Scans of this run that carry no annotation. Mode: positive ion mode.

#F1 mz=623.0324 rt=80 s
289.946 = 7%
331.956 = 11%
351.961 = 6%
393.970 = 18%
413.977 = 14%
415.976 = 9%
455.988 = 15%
457.982 = 6%
475.995 = 19%
477.990 = 28%
540.007 = 81%
541.008 = 10%
558.018 = 31%
623.032 = 100%

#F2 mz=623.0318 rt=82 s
331.954 = 9%
351.962 = 5%
353.958 = 5%
393.971 = 19%
413.978 = 12%
415.974 = 13%
455.988 = 16%
457.985 = 5%
475.993 = 17%
477.989 = 32%
540.006 = 80%
541.008 = 10%
558.015 = 27%
623.033 = 100%

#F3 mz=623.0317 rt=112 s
290.927 = 5%
331.953 = 8%
351.961 = 5%
393.971 = 23%
413.977 = 9%
415.973 = 11%
455.988 = 14%
475.993 = 17%
477.989 = 26%
478.987 = 5%
540.006 = 73%
541.007 = 10%
558.017 = 29%
623.033 = 100%

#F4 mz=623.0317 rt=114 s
289.945 = 6%
331.954 = 11%
351.959 = 6%
393.972 = 15%
413.979 = 11%
415.972 = 8%
455.989 = 13%
457.983 = 6%
475.995 = 16%
477.989 = 33%
540.006 = 78%
541.010 = 9%
558.017 = 23%
623.033 = 100%

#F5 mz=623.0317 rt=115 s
331.954 = 6%
351.958 = 5%
393.970 = 18%
413.977 = 10%
415.971 = 12%
455.987 = 14%
457.982 = 4%
475.992 = 18%
477.990 = 29%
540.006 = 79%
541.008 = 9%
558.017 = 29%
559.017 = 4%
623.031 = 100%

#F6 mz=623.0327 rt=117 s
331.955 = 7%
351.963 = 6%
353.955 = 6%
393.972 = 15%
413.975 = 8%
415.974 = 12%
455.986 = 14%
457.984 = 5%
475.993 = 18%
477.990 = 30%
540.006 = 78%
541.011 = 9%
558.017 = 25%
623.033 = 100%

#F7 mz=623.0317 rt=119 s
289.943 = 5%
331.955 = 7%
351.959 = 5%
353.957 = 5%
393.970 = 16%
413.979 = 11%
415.973 = 10%
455.987 = 15%
475.996 = 18%
477.990 = 29%
540.006 = 72%
541.008 = 8%
558.016 = 27%
623.033 = 100%

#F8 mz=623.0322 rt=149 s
289.942 = 6%
331.953 = 11%
351.959 = 9%
353.954 = 5%
393.971 = 18%
413.978 = 12%
415.974 = 12%
455.989 = 17%
475.996 = 19%
477.989 = 31%
540.005 = 88%
541.008 = 11%
558.017 = 25%
623.033 = 100%

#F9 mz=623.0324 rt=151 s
289.943 = 5%
331.953 = 8%
351.961 = 6%
393.971 = 13%
413.977 = 10%
415.975 = 10%
455.987 = 12%
457.982 = 5%
475.994 = 15%
477.991 = 27%
540.006 = 74%
541.009 = 10%
558.017 = 23%
623.032 = 100%

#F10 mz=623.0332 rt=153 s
331.956 = 7%
351.961 = 7%
393.972 = 15%
413.976 = 11%
415.971 = 11%
455.987 = 18%
457.979 = 5%
475.994 = 15%
477.989 = 31%
478.988 = 5%
540.005 = 71%
541.007 = 7%
558.018 = 22%
623.033 = 100%

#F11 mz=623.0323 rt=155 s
289.944 = 7%
331.955 = 10%
351.960 = 7%
393.971 = 17%
413.978 = 10%
415.974 = 15%
455.989 = 18%
457.980 = 5%
475.995 = 17%
477.989 = 29%
540.006 = 79%
541.010 = 9%
558.018 = 21%
623.032 = 100%

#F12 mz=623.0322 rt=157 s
289.943 = 6%
331.956 = 7%
351.958 = 6%
373.968 = 5%
393.971 = 19%
413.978 = 11%
415.971 = 12%
455.989 = 14%
475.992 = 17%
477.990 = 34%
540.006 = 84%
541.006 = 9%
558.018 = 28%
623.032 = 100%

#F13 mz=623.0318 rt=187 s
289.946 = 4%
331.954 = 9%
351.958 = 5%
393.970 = 13%
413.975 = 10%
415.972 = 12%
455.987 = 13%
457.981 = 6%
475.995 = 12%
477.988 = 28%
540.005 = 84%
541.011 = 9%
558.017 = 22%
623.032 = 100%

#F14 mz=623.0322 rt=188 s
289.939 = 4%
331.952 = 9%
351.960 = 6%
393.971 = 16%
413.976 = 11%
415.974 = 12%
455.988 = 13%
475.993 = 16%
477.989 = 31%
540.007 = 84%
541.008 = 11%
558.018 = 26%
559.021 = 5%
623.033 = 100%

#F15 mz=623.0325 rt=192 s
331.957 = 6%
351.960 = 8%
393.971 = 15%
413.976 = 8%
415.973 = 12%
455.987 = 15%
457.988 = 5%
475.996 = 16%
477.989 = 30%
478.985 = 4%
540.006 = 75%
541.007 = 8%
558.020 = 27%
623.033 = 100%

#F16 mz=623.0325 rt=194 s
290.928 = 4%
331.955 = 8%
351.962 = 7%
393.971 = 12%
413.976 = 12%
415.976 = 11%
455.988 = 12%
457.982 = 5%
475.995 = 18%
477.990 = 27%
540.006 = 80%
541.010 = 9%
558.016 = 25%
623.032 = 100%

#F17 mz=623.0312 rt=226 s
289.943 = 4%
290.928 = 4%
331.955 = 7%
351.963 = 6%
393.971 = 12%
413.978 = 10%
415.974 = 11%
455.988 = 14%
475.995 = 13%
477.990 = 29%
540.006 = 70%
541.009 = 8%
558.016 = 24%
623.033 = 100%

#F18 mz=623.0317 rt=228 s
289.945 = 6%
331.954 = 10%
351.959 = 5%
393.970 = 15%
413.976 = 12%
415.972 = 9%
455.988 = 13%
457.981 = 5%
475.992 = 15%
477.989 = 30%
540.005 = 77%
541.002 = 7%
558.017 = 29%
623.031 = 100%

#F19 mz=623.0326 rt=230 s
289.943 = 6%
331.956 = 7%
351.962 = 6%
393.972 = 15%
413.978 = 8%
415.972 = 11%
455.987 = 15%
457.983 = 5%
475.992 = 16%
477.992 = 28%
540.006 = 68%
541.007 = 9%
558.014 = 25%
623.032 = 100%

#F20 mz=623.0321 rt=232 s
291.939 = 4%
331.952 = 7%
351.959 = 7%
393.970 = 16%
413.974 = 8%
415.970 = 10%
455.990 = 12%
457.982 = 4%
475.994 = 15%
477.989 = 30%
540.005 = 75%
541.007 = 10%
558.017 = 31%
623.032 = 100%

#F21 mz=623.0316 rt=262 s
331.952 = 7%
351.957 = 5%
393.973 = 16%
395.968 = 5%
413.976 = 10%
415.973 = 10%
455.988 = 11%
457.984 = 5%
475.992 = 17%
477.991 = 24%
540.006 = 69%
541.006 = 11%
558.017 = 24%
623.032 = 100%

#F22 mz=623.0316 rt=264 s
289.942 = 7%
331.957 = 10%
351.961 = 5%
393.972 = 13%
413.976 = 8%
415.971 = 11%
455.985 = 13%
457.984 = 7%
475.992 = 18%
477.989 = 29%
540.006 = 94%
541.008 = 9%
558.014 = 27%
623.032 = 100%

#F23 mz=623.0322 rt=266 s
289.945 = 7%
331.953 = 6%
351.961 = 6%
393.970 = 19%
413.976 = 13%
415.972 = 10%
455.988 = 12%
457.985 = 5%
475.994 = 16%
477.991 = 25%
540.007 = 78%
541.012 = 11%
558.018 = 28%
623.032 = 100%

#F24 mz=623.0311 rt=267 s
287.948 = 5%
331.955 = 7%
351.962 = 5%
393.971 = 22%
413.977 = 15%
415.974 = 13%
455.988 = 16%
457.984 = 5%
475.996 = 16%
477.990 = 30%
540.006 = 79%
541.009 = 8%
558.016 = 25%
623.033 = 100%

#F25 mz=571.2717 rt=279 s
123.042 = 33%
123.081 = 18%
137.058 = 23%
179.070 = 14%
181.084 = 23%
193.082 = 21%
197.080 = 18%
209.080 = 19%
251.123 = 14%
253.141 = 17%
267.121 = 14%
278.152 = 15%
510.299 = 100%
511.306 = 51%

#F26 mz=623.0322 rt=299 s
289.944 = 7%
290.927 = 6%
331.953 = 12%
351.958 = 8%
393.972 = 20%
413.979 = 12%
415.971 = 9%
455.988 = 12%
475.993 = 15%
477.990 = 30%
540.006 = 91%
541.013 = 7%
558.016 = 27%
623.032 = 100%

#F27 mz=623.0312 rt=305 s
123.080 = 5%
331.954 = 6%
351.960 = 7%
353.954 = 5%
393.973 = 15%
413.979 = 9%
415.970 = 9%
455.989 = 10%
475.995 = 12%
477.991 = 26%
540.007 = 68%
541.008 = 10%
558.014 = 21%
623.033 = 100%

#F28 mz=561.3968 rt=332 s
97.064 = 11%
111.083 = 10%
123.045 = 13%
123.081 = 13%
137.097 = 10%
139.076 = 10%
151.075 = 10%
195.104 = 9%
197.079 = 9%
251.130 = 10%
255.122 = 11%
295.152 = 16%
321.161 = 9%
561.398 = 100%

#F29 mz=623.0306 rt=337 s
289.945 = 5%
331.954 = 10%
351.962 = 7%
393.972 = 15%
413.977 = 10%
415.971 = 12%
455.986 = 17%
475.993 = 17%
477.990 = 27%
478.989 = 5%
540.007 = 94%
541.009 = 11%
558.018 = 22%
623.031 = 100%

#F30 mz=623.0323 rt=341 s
289.944 = 6%
331.954 = 9%
351.963 = 6%
393.969 = 16%
413.974 = 9%
415.972 = 9%
455.987 = 12%
457.986 = 8%
475.996 = 15%
477.989 = 28%
540.006 = 85%
541.010 = 12%
558.018 = 30%
623.031 = 100%

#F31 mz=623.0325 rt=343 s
195.102 = 6%
331.953 = 8%
351.963 = 6%
393.972 = 16%
413.974 = 14%
415.971 = 11%
455.987 = 15%
475.992 = 15%
477.989 = 35%
540.006 = 82%
541.009 = 11%
558.016 = 26%
620.444 = 6%
623.032 = 100%

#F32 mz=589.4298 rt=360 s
97.067 = 9%
122.096 = 7%
123.043 = 12%
123.081 = 7%
137.058 = 11%
181.083 = 7%
195.101 = 7%
197.079 = 8%
209.078 = 6%
237.107 = 8%
283.115 = 7%
329.155 = 9%
587.406 = 10%
589.426 = 100%

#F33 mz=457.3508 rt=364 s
123.042 = 11%
123.082 = 15%
137.057 = 9%
153.053 = 6%
183.063 = 5%
193.086 = 7%
197.078 = 7%
209.080 = 6%
249.108 = 5%
251.129 = 6%
255.123 = 8%
265.138 = 4%
325.169 = 5%
457.351 = 100%

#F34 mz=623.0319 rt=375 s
181.084 = 6%
209.077 = 6%
331.956 = 8%
393.972 = 13%
413.977 = 10%
415.973 = 6%
455.988 = 13%
475.991 = 12%
477.989 = 25%
540.005 = 73%
541.011 = 10%
558.018 = 29%
621.364 = 17%
623.033 = 100%

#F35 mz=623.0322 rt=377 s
123.042 = 10%
137.058 = 6%
393.973 = 13%
413.979 = 11%
415.971 = 8%
455.985 = 13%
475.992 = 14%
477.989 = 24%
540.007 = 76%
541.003 = 9%
558.014 = 23%
559.022 = 6%
621.365 = 7%
623.031 = 100%

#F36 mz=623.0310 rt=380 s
123.041 = 11%
181.085 = 6%
195.101 = 6%
331.955 = 7%
393.968 = 19%
413.980 = 10%
415.978 = 8%
455.987 = 20%
475.995 = 20%
477.989 = 35%
540.007 = 86%
541.008 = 12%
558.018 = 29%
623.031 = 100%

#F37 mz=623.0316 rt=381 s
123.042 = 8%
209.079 = 7%
289.943 = 8%
331.953 = 9%
393.972 = 17%
413.975 = 10%
415.973 = 7%
455.991 = 11%
475.993 = 14%
477.989 = 32%
540.007 = 89%
541.007 = 10%
558.016 = 31%
623.033 = 100%

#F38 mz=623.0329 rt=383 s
123.042 = 8%
209.082 = 5%
331.956 = 6%
393.969 = 15%
413.979 = 8%
415.973 = 9%
455.987 = 15%
457.979 = 5%
475.993 = 20%
477.990 = 27%
540.006 = 87%
541.008 = 10%
558.015 = 26%
623.032 = 100%

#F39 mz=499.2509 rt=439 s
121.062 = 55%
122.097 = 45%
123.041 = 100%
137.058 = 58%
181.083 = 68%
195.099 = 58%
197.080 = 44%
209.078 = 43%
223.094 = 52%
235.131 = 40%
237.108 = 79%
255.121 = 75%
295.153 = 61%
499.250 = 40%

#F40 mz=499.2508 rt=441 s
121.062 = 35%
122.096 = 47%
123.042 = 99%
137.058 = 49%
179.106 = 42%
181.084 = 100%
193.083 = 33%
195.100 = 54%
235.130 = 35%
237.110 = 50%
251.127 = 55%
255.121 = 67%
267.121 = 48%
295.152 = 75%

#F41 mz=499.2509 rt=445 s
123.042 = 100%
137.058 = 37%
165.052 = 28%
181.083 = 67%
193.085 = 45%
195.100 = 41%
197.080 = 36%
209.078 = 34%
235.132 = 34%
237.112 = 52%
253.104 = 48%
255.122 = 55%
295.152 = 33%
369.190 = 30%

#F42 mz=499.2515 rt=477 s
123.041 = 73%
179.068 = 33%
181.084 = 100%
193.081 = 34%
195.103 = 39%
197.079 = 52%
209.078 = 45%
235.131 = 35%
237.110 = 60%
251.127 = 42%
253.105 = 37%
255.121 = 40%
295.151 = 34%
309.163 = 36%

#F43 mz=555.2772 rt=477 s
122.098 = 47%
123.041 = 100%
137.057 = 65%
181.083 = 55%
193.084 = 31%
195.100 = 47%
197.080 = 34%
209.077 = 36%
223.094 = 48%
235.131 = 42%
237.107 = 38%
255.121 = 35%
295.155 = 48%
311.149 = 41%

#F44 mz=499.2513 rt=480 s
121.061 = 41%
122.098 = 40%
123.042 = 100%
137.058 = 59%
177.088 = 44%
179.071 = 30%
181.083 = 57%
195.099 = 60%
209.080 = 30%
223.095 = 31%
237.111 = 57%
251.127 = 51%
255.119 = 45%
369.190 = 31%

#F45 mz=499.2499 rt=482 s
122.096 = 47%
123.042 = 93%
137.057 = 48%
179.068 = 39%
181.084 = 100%
183.063 = 51%
193.084 = 40%
195.098 = 83%
197.076 = 43%
209.080 = 46%
237.109 = 77%
255.120 = 56%
267.120 = 47%
295.152 = 38%

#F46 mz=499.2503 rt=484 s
122.097 = 37%
123.041 = 100%
137.057 = 43%
181.084 = 90%
195.100 = 55%
197.078 = 52%
209.079 = 27%
237.110 = 58%
251.126 = 50%
253.101 = 36%
255.119 = 67%
267.121 = 28%
295.151 = 44%
311.144 = 37%

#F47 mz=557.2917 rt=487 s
122.098 = 61%
123.042 = 100%
137.057 = 69%
181.084 = 68%
195.098 = 42%
197.080 = 33%
209.080 = 32%
221.116 = 33%
237.111 = 43%
255.123 = 27%
295.153 = 30%
309.169 = 33%
313.160 = 33%
329.157 = 34%

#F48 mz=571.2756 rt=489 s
123.041 = 100%
137.058 = 63%
181.083 = 72%
193.085 = 29%
195.098 = 38%
197.079 = 66%
207.102 = 29%
209.079 = 31%
237.110 = 33%
255.121 = 56%
267.122 = 28%
309.130 = 35%
313.161 = 37%
329.159 = 55%

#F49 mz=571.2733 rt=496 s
122.098 = 35%
123.041 = 100%
137.057 = 43%
181.084 = 59%
193.086 = 41%
195.098 = 66%
197.076 = 30%
209.079 = 56%
237.112 = 54%
239.090 = 30%
251.123 = 32%
255.124 = 40%
267.122 = 35%
329.158 = 52%

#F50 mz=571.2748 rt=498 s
122.096 = 60%
123.042 = 100%
137.057 = 58%
179.067 = 43%
181.083 = 99%
183.063 = 47%
193.083 = 43%
195.099 = 65%
209.078 = 83%
237.110 = 58%
251.125 = 43%
255.120 = 49%
325.162 = 51%
329.157 = 93%

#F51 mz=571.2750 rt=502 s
122.096 = 33%
123.042 = 100%
137.057 = 73%
181.083 = 55%
209.080 = 59%
211.095 = 32%
223.092 = 42%
237.112 = 47%
253.102 = 40%
255.121 = 41%
295.153 = 43%
311.148 = 44%
313.164 = 37%
329.160 = 56%

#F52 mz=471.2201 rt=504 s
123.041 = 100%
137.060 = 36%
179.067 = 42%
181.084 = 47%
193.085 = 29%
195.100 = 34%
197.081 = 31%
209.079 = 66%
223.095 = 28%
237.108 = 27%
267.121 = 68%
281.139 = 40%
341.157 = 28%
469.239 = 29%

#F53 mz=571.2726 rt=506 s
122.096 = 40%
123.042 = 100%
137.057 = 35%
181.084 = 66%
195.100 = 52%
197.078 = 65%
209.078 = 51%
223.096 = 44%
237.110 = 53%
255.122 = 67%
267.123 = 42%
281.136 = 38%
311.149 = 39%
329.158 = 76%

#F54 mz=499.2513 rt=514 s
123.042 = 100%
137.058 = 36%
179.069 = 36%
181.086 = 52%
183.063 = 29%
195.100 = 37%
197.079 = 29%
223.093 = 36%
237.111 = 42%
251.126 = 27%
253.144 = 25%
255.120 = 39%
295.153 = 29%
499.251 = 34%

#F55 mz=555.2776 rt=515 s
122.097 = 52%
123.042 = 100%
137.057 = 52%
181.085 = 59%
193.083 = 32%
195.101 = 40%
237.112 = 52%
251.126 = 31%
267.123 = 23%
295.153 = 41%
309.135 = 24%
313.168 = 30%
329.163 = 24%
555.279 = 26%

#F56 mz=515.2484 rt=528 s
123.041 = 100%
137.058 = 52%
181.085 = 69%
183.063 = 33%
195.100 = 38%
197.081 = 42%
209.076 = 28%
223.096 = 27%
235.133 = 28%
237.111 = 50%
251.123 = 31%
255.123 = 47%
325.166 = 29%
513.259 = 26%

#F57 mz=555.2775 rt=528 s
123.042 = 100%
137.059 = 44%
179.067 = 44%
181.085 = 39%
193.083 = 36%
195.099 = 44%
197.080 = 39%
209.081 = 37%
223.095 = 34%
237.110 = 41%
253.106 = 35%
255.121 = 43%
267.121 = 36%
295.154 = 53%

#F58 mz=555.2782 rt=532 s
122.097 = 38%
123.041 = 100%
137.057 = 43%
181.083 = 97%
195.099 = 49%
197.080 = 35%
209.079 = 51%
223.096 = 40%
237.111 = 77%
251.128 = 42%
255.123 = 39%
295.153 = 41%
311.148 = 37%
313.160 = 39%

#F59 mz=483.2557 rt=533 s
122.095 = 58%
123.041 = 100%
181.084 = 37%
183.064 = 31%
193.088 = 34%
195.098 = 54%
197.081 = 33%
209.079 = 39%
223.094 = 44%
237.110 = 55%
255.120 = 35%
295.153 = 48%
351.181 = 31%
483.250 = 33%

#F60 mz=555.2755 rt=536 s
122.097 = 48%
123.042 = 100%
137.057 = 39%
181.084 = 82%
183.063 = 33%
193.083 = 38%
195.099 = 34%
209.079 = 39%
237.109 = 53%
255.121 = 37%
295.118 = 39%
295.153 = 34%
311.145 = 40%
329.155 = 34%

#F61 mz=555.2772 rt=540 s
123.041 = 100%
137.058 = 56%
181.085 = 65%
195.100 = 56%
197.078 = 31%
209.079 = 44%
221.116 = 35%
235.131 = 37%
237.111 = 67%
251.125 = 31%
253.106 = 31%
255.121 = 41%
267.120 = 34%
553.294 = 33%

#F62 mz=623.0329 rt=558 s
181.085 = 6%
215.024 = 5%
289.943 = 8%
393.970 = 17%
413.977 = 12%
415.974 = 13%
455.987 = 14%
475.994 = 18%
477.991 = 27%
540.006 = 78%
541.014 = 8%
558.016 = 27%
559.019 = 6%
623.032 = 100%

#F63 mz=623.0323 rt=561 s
123.041 = 6%
289.942 = 6%
331.950 = 8%
351.960 = 7%
393.975 = 14%
413.977 = 15%
415.975 = 12%
455.986 = 13%
475.995 = 15%
477.990 = 30%
540.005 = 86%
541.008 = 15%
558.018 = 23%
623.031 = 100%

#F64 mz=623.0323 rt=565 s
289.948 = 5%
331.952 = 9%
351.960 = 8%
393.970 = 15%
413.977 = 8%
415.972 = 14%
455.988 = 13%
457.981 = 5%
475.996 = 17%
477.989 = 29%
540.008 = 79%
541.008 = 10%
558.016 = 26%
623.032 = 100%

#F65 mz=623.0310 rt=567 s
289.944 = 4%
331.952 = 9%
351.961 = 7%
393.970 = 11%
413.977 = 8%
415.973 = 8%
455.989 = 15%
457.988 = 5%
475.992 = 13%
477.989 = 29%
540.006 = 74%
541.009 = 10%
558.018 = 26%
623.032 = 100%

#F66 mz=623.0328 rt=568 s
331.952 = 7%
351.962 = 8%
393.972 = 15%
413.977 = 10%
415.973 = 12%
455.986 = 17%
457.988 = 4%
475.992 = 16%
477.988 = 27%
540.007 = 84%
541.007 = 10%
558.016 = 30%
559.021 = 5%
623.032 = 100%

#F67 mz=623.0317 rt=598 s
331.954 = 11%
351.961 = 7%
353.956 = 5%
393.972 = 19%
413.977 = 8%
415.972 = 11%
455.988 = 16%
457.984 = 6%
475.995 = 19%
477.991 = 29%
540.006 = 81%
541.009 = 11%
558.015 = 32%
623.032 = 100%

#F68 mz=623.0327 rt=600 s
289.945 = 4%
331.954 = 7%
351.961 = 5%
393.971 = 16%
413.978 = 12%
415.973 = 10%
455.985 = 16%
457.984 = 5%
475.993 = 14%
477.989 = 31%
540.006 = 74%
541.007 = 8%
558.018 = 25%
623.032 = 100%

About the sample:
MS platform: impact HD
Sample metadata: run type: blank; method: LC-MS/MS, Bruker impact HD
Project: Metabolomic fungi samples grown on a Cheerios-based medium
